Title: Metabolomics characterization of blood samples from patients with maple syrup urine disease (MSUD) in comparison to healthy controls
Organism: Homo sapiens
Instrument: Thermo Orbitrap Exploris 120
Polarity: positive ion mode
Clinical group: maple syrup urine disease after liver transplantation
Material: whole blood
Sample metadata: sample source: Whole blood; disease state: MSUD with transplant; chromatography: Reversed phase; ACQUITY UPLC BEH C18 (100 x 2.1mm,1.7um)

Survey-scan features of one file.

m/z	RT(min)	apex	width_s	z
225.0159	0.53	5.1e5	3	-
76.0757	0.53	4.9e5	2	-
241.1030	0.53	3.1e5	2	-
308.1088	0.53	2.5e5	2	-
144.1020	0.53	2.3e5	2	-
109.0286	0.53	2.1e5	4	-
333.0582	0.53	2.0e5	3	-
216.0631	0.53	2.0e5	2	-
117.0661	0.53	1.4e5	2	-
115.0391	0.53	1.4e5	6	-
296.0200	0.53	1.2e5	2	-
169.0496	0.53	1.1e5	2	-
249.9990	0.53	9.7e4	2	-
145.0496	0.53	1.3e6	4	1
166.0532	0.53	9.3e5	3	-
243.0265	0.53	3.6e5	4	-
252.1078	0.53	3.6e5	2	-
260.0530	0.53	3.3e5	3	-
103.0392	0.53	3.2e5	3	-
183.0862	0.53	1.8e5	3	-
179.0549	0.53	1.4e5	5	-
290.1459	0.53	1.2e5	2	-
302.0635	0.53	1.1e5	4	-
212.0431	0.53	1.1e6	3	-
85.0285	0.53	1.0e6	3	-
171.0053	0.53	7.7e5	4	-
191.0662	0.53	2.2e5	3	-
187.0002	0.53	1.8e5	4	-
113.0001	0.53	1.8e5	4	-
260.1354	0.53	1.3e5	2	-
290.0983	0.53	1.2e5	3	-
445.0866	0.53	1.2e5	2	-
351.0688	0.53	1.0e5	2	-
253.0918	0.53	9.7e4	2	-
97.0286	0.54	6.6e5	2	-
159.0514	0.54	3.3e5	3	-
94.0653	0.54	3.2e5	2	-
356.0758	0.54	2.6e5	4	-
335.1562	0.54	1.5e5	1	-
338.0653	0.54	1.4e5	4	-
414.0457	0.54	1.4e5	2	-
378.9592	0.54	1.3e5	8	-
324.0592	0.54	1.2e5	2	-
273.1557	0.54	1.1e5	1	-
277.0320	0.54	1.1e5	6	-
115.0634	0.54	1.1e5	3	-
395.1230	0.54	1.0e5	3	-
180.0866	0.54	1.4e6	4	1
117.0548	0.54	2.4e5	11	-
182.0481	0.54	2.2e5	3	-
490.1768	0.54	2.1e5	2	1
347.1673	0.54	2.0e5	3	-
432.1711	0.54	1.6e5	2	-
174.0872	0.54	1.5e5	2	-
278.0982	0.54	1.1e5	2	-
152.0220	0.54	1.0e5	2	-
233.9822	0.54	1.0e5	2	-
270.9666	0.54	1.0e5	3	-
468.1383	0.54	9.5e4	1	-
456.1822	0.54	9.5e4	1	-
129.0660	0.55	7.4e5	1	-
308.0911	0.55	5.7e5	5	1
447.0677	0.55	3.1e5	2	-
126.0551	0.55	2.6e5	5	-
462.1820	0.55	2.3e5	2	-
340.0809	0.55	2.1e5	3	-
342.1395	0.55	1.6e5	4	-
144.0656	0.55	1.4e5	8	-
115.0868	0.55	1.0e5	3	-
381.0794	0.55	7.1e5	2	1
441.1005	0.55	2.1e5	2	-
403.1559	0.55	1.4e5	2	-
167.0485	0.55	1.2e5	3	-
129.0661	0.56	1.0e6	2	1
489.1148	0.56	5.5e5	3	1
365.1054	0.56	5.1e5	3	1
245.1357	0.56	3.0e5	2	-
265.0231	0.56	3.0e5	4	-
262.1033	0.56	2.2e5	4	-
250.1530	0.56	2.0e5	2	-
306.0931	0.56	1.8e5	3	-
305.1343	0.56	1.7e5	5	-
319.1251	0.56	1.4e5	3	-
446.1869	0.56	1.3e5	2	-
292.1028	0.56	1.2e5	2	-
423.0899	0.56	1.2e5	2	-
147.1209	0.56	1.2e6	1	-
323.1450	0.56	8.2e5	3	1
170.0326	0.56	7.5e5	2	-
154.0587	0.56	4.0e5	2	-
310.1132	0.56	3.6e5	3	-
317.0559	0.56	3.5e5	6	-
245.0610	0.56	2.8e5	4	-
136.0481	0.56	1.6e5	2	-
496.1752	0.56	9.7e4	2	-
525.2855	0.56	9.7e4	2	-
117.0741	0.57	9.8e5	1	-
294.0953	0.57	4.2e5	1	-
526.0730	0.57	1.2e5	1	-
284.0799	0.57	1.2e5	4	-
474.1931	0.57	1.1e5	2	-
222.0972	0.57	4.9e5	5	-
205.0818	0.57	2.9e5	3	-
608.1487	0.57	2.5e5	2	-
74.0601	0.57	1.3e5	2	-
104.0708	0.57	1.3e6	3	1
477.0790	0.57	5.1e5	2	1
369.3516	0.57	3.5e5	20	-
443.9863	0.57	3.0e5	5	-
291.1665	0.57	2.7e5	3	-
383.9654	0.57	2.5e5	9	-
269.1245	0.57	2.1e5	3	-
179.6282	0.57	1.7e5	2	-
513.0557	0.57	1.6e5	2	-
688.1265	0.57	1.6e5	2	-
187.0795	0.57	1.4e5	3	-
114.0551	0.57	1.3e5	4	-
567.0999	0.57	1.3e5	2	-
282.2789	0.57	1.2e5	17	-
88.0839	0.57	1.2e5	2	-
516.0077	0.57	1.1e5	7	-
70.0650	0.58	1.1e6	2	-
138.0550	0.58	7.8e5	3	1
191.1026	0.58	5.7e5	4	-
119.0857	0.58	5.2e5	15	-
244.0791	0.58	2.4e5	5	-
297.0826	0.58	2.2e5	20	-
168.0655	0.58	2.1e5	4	-
546.2033	0.58	1.5e5	4	-
458.1870	0.58	1.2e5	2	-
264.1434	0.58	1.1e5	2	-
349.0176	0.58	1.2e6	6	-
230.1135	0.58	7.4e5	3	1
73.2748	0.58	6.6e5	1	-
769.1699	0.58	2.2e5	3	-
143.0340	0.58	2.0e5	3	-
162.0761	0.58	1.8e5	4	-
482.1982	0.58	1.5e5	3	-
113.0235	0.58	1.5e5	2	-
165.0757	0.58	1.2e5	4	-
403.1113	0.58	1.2e5	2	-
323.9961	0.58	1.2e5	4	-
186.0761	0.59	1.2e6	4	-
351.0130	0.59	5.4e5	5	-
188.1029	0.59	4.8e5	2	-
344.0140	0.59	3.9e5	14	-
462.1944	0.59	3.0e5	2	-
238.0920	0.59	2.9e5	3	-
708.2561	0.59	2.6e5	4	1
117.0679	0.59	2.3e5	2	-
337.1604	0.59	2.0e5	5	-
87.0442	0.59	1.8e5	3	-
345.1057	0.59	1.8e5	4	-
157.0244	0.59	1.4e5	3	-
461.0729	0.59	1.4e5	3	-
353.0105	0.59	1.3e5	3	-
716.2588	0.59	1.1e5	1	-
134.0772	0.59	9.8e4	3	-
660.0821	0.59	9.7e4	2	-
129.0548	0.59	5.1e5	3	-
219.0976	0.59	4.8e5	2	-
641.1089	0.59	2.1e5	3	-
157.0607	0.59	1.8e5	3	-
518.2962	0.59	1.8e5	3	-
205.1183	0.59	1.8e5	2	-
636.2459	0.59	1.4e5	2	-
870.3092	0.59	1.4e5	4	-
353.0357	0.59	1.3e5	7	-
638.1004	0.60	1.0e6	4	-
130.0864	0.60	9.6e5	2	-
187.0577	0.60	3.2e5	3	-
128.9044	0.60	1.7e5	19	-
161.0921	0.60	1.1e5	5	-
182.1023	0.60	4.1e5	4	-
347.0176	0.60	3.2e5	3	-
642.1069	0.60	1.8e5	3	-
214.1186	0.60	1.5e5	3	-
276.1685	0.60	1.1e5	2	-
217.0819	0.61	1.3e6	4	-
350.0154	0.61	1.0e6	5	1
188.1155	0.61	7.2e5	3	-
332.0571	0.61	5.6e5	12	-
134.0271	0.61	5.1e5	3	-
247.0925	0.61	4.1e5	13	-
515.2196	0.61	3.0e5	2	-
930.1913	0.61	2.6e5	3	1
276.1189	0.61	2.1e5	3	-
585.1890	0.61	1.8e5	3	-
674.0773	0.61	1.5e5	5	-
261.1807	0.61	1.1e5	2	-
676.0566	0.61	1.1e5	4	-
229.1295	0.61	1.0e5	2	-
381.9861	0.61	6.6e5	14	1
384.1499	0.61	4.3e5	4	1
69.0334	0.61	3.8e5	4	-
121.0649	0.61	2.8e5	21	-
224.1129	0.61	2.0e5	4	-
342.0151	0.61	1.8e5	5	-
186.1059	0.61	1.7e5	2	-
366.1394	0.61	1.7e5	6	-
